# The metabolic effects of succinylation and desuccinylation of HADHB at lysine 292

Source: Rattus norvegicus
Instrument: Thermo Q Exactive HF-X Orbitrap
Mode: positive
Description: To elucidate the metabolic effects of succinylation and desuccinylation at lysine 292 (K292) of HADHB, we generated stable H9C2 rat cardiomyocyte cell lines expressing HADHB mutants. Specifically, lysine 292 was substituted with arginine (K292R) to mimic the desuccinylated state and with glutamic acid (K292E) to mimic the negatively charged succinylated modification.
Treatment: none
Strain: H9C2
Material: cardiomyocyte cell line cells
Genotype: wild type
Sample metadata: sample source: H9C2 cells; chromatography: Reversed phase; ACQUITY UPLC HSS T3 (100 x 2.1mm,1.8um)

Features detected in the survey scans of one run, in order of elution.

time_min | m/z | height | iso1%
0.11 | 101.0714 | 2.6e6 | -
0.16 | 87.0558 | 1.2e6 | -
0.19 | 85.0765 | 9.7e6 | -
0.19 | 101.0715 | 5.4e6 | -
0.19 | 103.0870 | 1.1e6 | -
0.29 | 80.0500 | 8.6e6 | -
0.39 | 80.0500 | 9.1e6 | -
0.39 | 101.0715 | 3.6e6 | -
0.39 | 87.0922 | 1.7e6 | -
0.39 | 103.0870 | 9.5e5 | -
0.55 | 75.0640 | 4.9e6 | -
0.58 | 132.0767 | 7.3e6 | -
0.58 | 138.1071 | 2.4e6 | -
0.58 | 179.5907 | 2.0e6 | -
0.58 | 135.1059 | 1.2e6 | -
0.58 | 117.5943 | 1.1e6 | -
0.60 | 229.0991 | 9.7e6 | 32
0.60 | 158.7844 | 8.9e6 | 26
0.60 | 94.0456 | 5.8e6 | -
0.60 | 306.1370 | 5.6e6 | 32
0.60 | 458.7019 | 5.2e6 | -
0.60 | 343.1441 | 4.2e6 | -
0.60 | 237.6730 | 2.6e6 | -
0.60 | 109.5970 | 2.0e6 | -
0.60 | 123.0405 | 2.0e6 | -
0.60 | 168.4442 | 1.6e6 | -
0.60 | 260.1049 | 1.4e6 | -
0.60 | 203.0473 | 1.3e6 | -
0.60 | 129.5944 | 1.1e6 | -
0.60 | 184.0450 | 1.0e6 | -
0.60 | 166.6182 | 9.7e5 | -
0.60 | 158.1654 | 9.6e5 | -
0.61 | 377.6755 | 5.8e6 | 32
0.61 | 82.5377 | 3.1e6 | -
0.61 | 163.0838 | 2.3e6 | -
0.61 | 300.6461 | 2.3e6 | -
0.61 | 307.6520 | 2.1e6 | -
0.61 | 215.9944 | 1.9e6 | -
0.61 | 202.1366 | 1.3e6 | -
0.62 | 205.4383 | 1.0e7 | 33
0.62 | 278.9538 | 8.4e6 | -
0.62 | 360.9565 | 6.7e6 | -
0.62 | 135.0025 | 6.3e6 | -
0.62 | 442.9603 | 4.2e6 | -
0.62 | 140.0679 | 3.8e6 | -
0.62 | 240.4484 | 3.4e6 | -
0.62 | 197.0781 | 2.0e6 | -
0.62 | 228.1287 | 1.2e6 | -
0.63 | 299.0086 | 4.7e6 | -
0.63 | 237.1461 | 2.6e6 | -
0.63 | 654.9678 | 2.3e6 | -
0.65 | 802.5230 | 9.8e6 | -
0.65 | 884.5212 | 6.6e6 | -
0.65 | 313.2348 | 5.2e6 | -
0.65 | 355.0814 | 5.1e6 | -
0.65 | 639.0080 | 4.3e6 | -
0.65 | 556.5109 | 4.3e6 | -
0.65 | 84.5555 | 3.8e6 | -
0.65 | 239.0894 | 2.7e6 | -
0.65 | 263.1465 | 2.5e6 | -
0.66 | 694.9872 | 1.1e7 | -
0.66 | 926.0297 | 1.1e7 | -
0.66 | 254.9828 | 8.9e6 | -
0.66 | 776.9908 | 8.9e6 | -
0.66 | 130.0860 | 8.5e6 | -
0.66 | 599.0153 | 8.5e6 | -
0.66 | 191.0761 | 8.0e6 | -
0.66 | 769.0023 | 7.0e6 | -
0.66 | 531.9847 | 5.4e6 | -
0.66 | 500.9918 | 4.9e6 | -
0.66 | 75.4442 | 4.7e6 | -
0.66 | 357.2602 | 4.5e6 | -
0.66 | 156.0766 | 4.2e6 | -
0.66 | 87.7482 | 3.6e6 | -
0.66 | 108.2484 | 3.6e6 | -
0.66 | 133.0971 | 3.4e6 | -
0.66 | 418.9891 | 3.3e6 | -
0.66 | 87.7515 | 3.3e6 | -
0.66 | 128.7484 | 3.3e6 | -
0.66 | 195.0995 | 3.0e6 | -
0.66 | 601.0907 | 2.8e6 | -
0.66 | 325.1592 | 2.8e6 | -
0.66 | 75.4470 | 2.7e6 | -
0.66 | 128.7543 | 2.5e6 | -
0.66 | 93.6670 | 2.4e6 | -
0.66 | 84.5586 | 2.3e6 | -
0.66 | 273.0795 | 2.1e6 | -
0.66 | 401.2863 | 2.0e6 | -
0.66 | 213.1100 | 2.0e6 | -
0.66 | 160.1810 | 1.4e6 | -
0.67 | 473.9625 | 1.0e7 | -
0.67 | 217.0470 | 1.0e7 | -
0.67 | 239.1609 | 7.3e6 | -
0.67 | 169.0950 | 4.8e6 | -
0.67 | 183.0624 | 3.6e6 | -
0.67 | 147.1618 | 3.5e6 | -
0.67 | 309.2026 | 2.9e6 | -
0.67 | 111.0529 | 2.3e6 | -
0.67 | 487.2126 | 2.1e6 | -
0.67 | 251.1262 | 1.5e6 | -
0.67 | 249.1092 | 1.2e6 | -
0.68 | 125.0210 | 8.6e6 | -
0.68 | 348.9905 | 5.8e6 | -
0.68 | 467.1031 | 5.3e6 | 47
0.68 | 191.1040 | 3.3e6 | -
0.69 | 326.9580 | 8.7e6 | -
0.69 | 124.9377 | 6.2e6 | -
0.69 | 164.0080 | 5.8e6 | -
0.69 | 408.9599 | 4.8e6 | -
0.69 | 178.0085 | 3.7e6 | -
0.69 | 166.9339 | 3.4e6 | -
0.71 | 302.8290 | 1.1e7 | -
0.71 | 304.9102 | 8.5e6 | -
0.71 | 304.8249 | 7.4e6 | -
0.71 | 238.8627 | 7.3e6 | -
0.71 | 202.9032 | 7.2e6 | -
0.71 | 284.8423 | 5.8e6 | -
0.71 | 207.9719 | 2.8e6 | -
0.71 | 240.8593 | 2.6e6 | -
0.71 | 178.9453 | 2.5e6 | -
0.72 | 434.7393 | 9.3e6 | -
0.72 | 228.0364 | 7.3e6 | -
0.72 | 432.7423 | 6.5e6 | -
0.72 | 474.6899 | 3.8e6 | -
0.72 | 592.6069 | 2.5e6 | -
0.72 | 266.0107 | 2.2e6 | -
0.72 | 287.9929 | 1.8e6 | -
0.73 | 690.5522 | 9.9e6 | -
0.73 | 280.0927 | 7.5e6 | -
0.73 | 634.5905 | 6.0e6 | -
0.73 | 264.0136 | 5.5e6 | -
0.73 | 648.5680 | 5.1e6 | -
0.73 | 332.7972 | 3.2e6 | -
0.73 | 902.3504 | 2.4e6 | -
0.73 | 156.9637 | 2.2e6 | -
0.73 | 926.3898 | 1.8e6 | -
0.74 | 780.4483 | 1.0e7 | -
0.74 | 154.8802 | 1.0e7 | -
0.74 | 610.5590 | 1.0e7 | -
0.74 | 798.4103 | 9.5e6 | -
0.74 | 682.5016 | 9.3e6 | -
0.74 | 680.5043 | 8.5e6 | -
0.74 | 620.5419 | 7.9e6 | -
0.74 | 668.5185 | 7.7e6 | -
0.74 | 216.8335 | 7.5e6 | -
0.74 | 662.5268 | 7.3e6 | -
0.74 | 334.7480 | 7.2e6 | -
0.74 | 796.4160 | 6.7e6 | -
0.74 | 724.4801 | 6.1e6 | -
0.74 | 568.5781 | 5.9e6 | -
0.74 | 722.4859 | 5.8e6 | -
0.74 | 626.5316 | 5.8e6 | -
0.74 | 778.4506 | 5.7e6 | -
0.74 | 276.7883 | 5.6e6 | -
0.74 | 502.6328 | 5.4e6 | -
0.74 | 704.5342 | 5.2e6 | -
0.74 | 114.8934 | 4.9e6 | -
0.74 | 684.4961 | 4.7e6 | -
0.74 | 740.4517 | 4.6e6 | -
0.74 | 612.5575 | 4.5e6 | -
0.74 | 452.6596 | 4.4e6 | -
0.74 | 742.4570 | 4.3e6 | -
0.74 | 404.6859 | 4.3e6 | -
0.74 | 602.5720 | 4.3e6 | -
0.74 | 202.8567 | 4.0e6 | -
0.74 | 522.6008 | 4.0e6 | -
0.74 | 580.5597 | 3.9e6 | -
0.74 | 726.4839 | 3.8e6 | -
0.74 | 320.7697 | 3.7e6 | -
0.74 | 614.5544 | 3.6e6 | -
0.74 | 720.4869 | 3.5e6 | -
0.74 | 100.9174 | 3.5e6 | -
0.74 | 840.3933 | 3.5e6 | -
0.74 | 765.5119 | 3.5e6 | -
0.74 | 638.5140 | 3.5e6 | -
0.74 | 560.5920 | 3.4e6 | -
0.74 | 670.5159 | 3.1e6 | -
0.74 | 838.4107 | 3.1e6 | -
0.74 | 462.6432 | 3.1e6 | -
0.74 | 618.5466 | 3.0e6 | -
0.74 | 898.3613 | 2.9e6 | -
0.74 | 582.5543 | 2.8e6 | -
0.74 | 767.5048 | 2.6e6 | -
0.74 | 554.5990 | 2.5e6 | -
0.74 | 956.3206 | 2.4e6 | -
0.74 | 466.6378 | 2.2e6 | -
0.74 | 640.5103 | 2.1e6 | -
0.74 | 348.7248 | 2.1e6 | -
0.74 | 228.8129 | 2.1e6 | -
0.74 | 158.8747 | 2.1e6 | -
0.76 | 508.6256 | 1.1e7 | -
0.76 | 450.6661 | 1.1e7 | -
0.76 | 392.7061 | 1.0e7 | -
0.76 | 784.4377 | 9.7e6 | -
0.76 | 444.6722 | 9.6e6 | -
0.76 | 552.6071 | 9.1e6 | -
0.76 | 494.6481 | 9.0e6 | -
0.76 | 436.6880 | 9.0e6 | -
0.76 | 624.5364 | 9.0e6 | -
0.76 | 179.9331 | 7.3e6 | -
